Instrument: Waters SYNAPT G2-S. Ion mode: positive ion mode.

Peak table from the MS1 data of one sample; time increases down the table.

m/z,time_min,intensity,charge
447.274,12.34,1.4e2,-
256.962,12.35,1.6e2,-
153.139,12.35,1.4e2,-
229.049,12.35,1.5e2,-
558.316,12.35,1.4e2,-
205.162,12.36,1.9e2,-
514.290,12.36,1.6e2,-
149.024,12.37,2.1e2,-
342.720,12.37,1.4e2,-
150.111,12.37,1.3e2,-
301.283,12.38,1.9e2,-
194.118,12.39,2.0e2,-
343.296,12.39,1.6e2,-
421.236,12.41,2.0e2,-
150.112,12.41,2.2e2,-
262.981,12.41,2.2e2,-
129.102,12.42,1.7e2,-
331.215,12.42,1.8e2,-
331.212,12.43,1.6e2,-
448.255,12.43,2.4e2,-
325.212,12.43,1.8e2,-
199.181,12.44,1.9e2,-
171.149,12.44,2.7e2,-
124.024,12.45,1.6e2,-
147.011,12.46,1.3e2,-
301.284,12.46,2.6e2,-
125.108,12.47,1.8e2,-
240.232,12.48,2.8e2,-
175.625,12.48,1.5e2,-
199.179,12.50,1.6e2,-
155.974,12.50,2.2e2,-
59.061,12.50,1.6e2,-
124.024,12.51,1.8e2,-
331.212,12.53,2.1e2,-
139.123,12.54,2.9e2,-
342.721,12.54,1.8e2,-
98.961,12.55,1.5e2,-
150.113,12.55,1.4e2,-
171.149,12.56,2.1e2,-
230.247,12.56,2.4e2,-
447.274,12.57,2.0e2,-
59.061,12.58,1.8e2,-
361.180,12.58,1.7e2,-
171.113,12.58,2.0e2,-
391.200,12.58,1.3e2,-
187.126,12.58,1.6e2,-
256.963,12.58,2.5e2,-
448.258,12.58,1.5e2,-
492.280,12.59,2.4e2,-
477.263,12.59,1.3e2,-
279.092,12.60,2.0e2,-
301.284,12.60,1.8e2,-
240.232,12.61,1.8e2,-
230.248,12.61,1.3e2,-
125.108,12.61,1.3e2,-
199.180,12.62,1.6e2,-
124.025,12.62,1.6e2,-
291.134,12.62,2.4e2,-
171.149,12.63,2.6e2,-
150.112,12.64,2.1e2,-
338.967,12.64,1.4e2,-
139.123,12.66,2.8e2,-
194.117,12.66,2.1e2,-
124.024,12.66,1.5e2,-
477.259,12.66,1.3e2,-
331.212,12.67,2.2e2,-
447.271,12.68,1.6e2,-
448.258,12.68,1.5e2,-
205.160,12.68,1.5e2,-
98.962,12.69,1.5e2,-
155.974,12.69,1.5e2,-
153.139,12.69,1.3e2,-
171.112,12.70,2.1e2,-
230.249,12.70,1.5e2,-
301.284,12.70,2.4e2,-
159.970,12.70,1.4e2,-
170.127,12.70,2.6e2,-
279.092,12.70,2.6e2,-
194.117,12.71,1.8e2,-
388.178,12.71,1.6e2,-
291.136,12.71,2.6e2,-
157.975,12.72,2.4e2,-
175.626,12.73,2.0e2,-
331.211,12.76,2.1e2,-
205.162,12.76,1.4e2,-
155.974,12.77,1.9e2,-
325.213,12.77,1.5e2,-
291.139,12.78,2.7e2,-
477.263,12.78,1.4e2,-
187.125,12.79,1.5e2,-
361.178,12.79,1.3e2,-
199.179,12.80,1.3e2,-
98.962,12.80,1.8e2,-
194.118,12.80,1.6e2,-
240.232,12.81,2.1e2,-
331.213,12.82,1.9e2,-
301.284,12.82,2.3e2,-
513.309,12.82,1.8e2,-
59.061,12.83,1.4e2,-
448.254,12.83,2.2e2,-
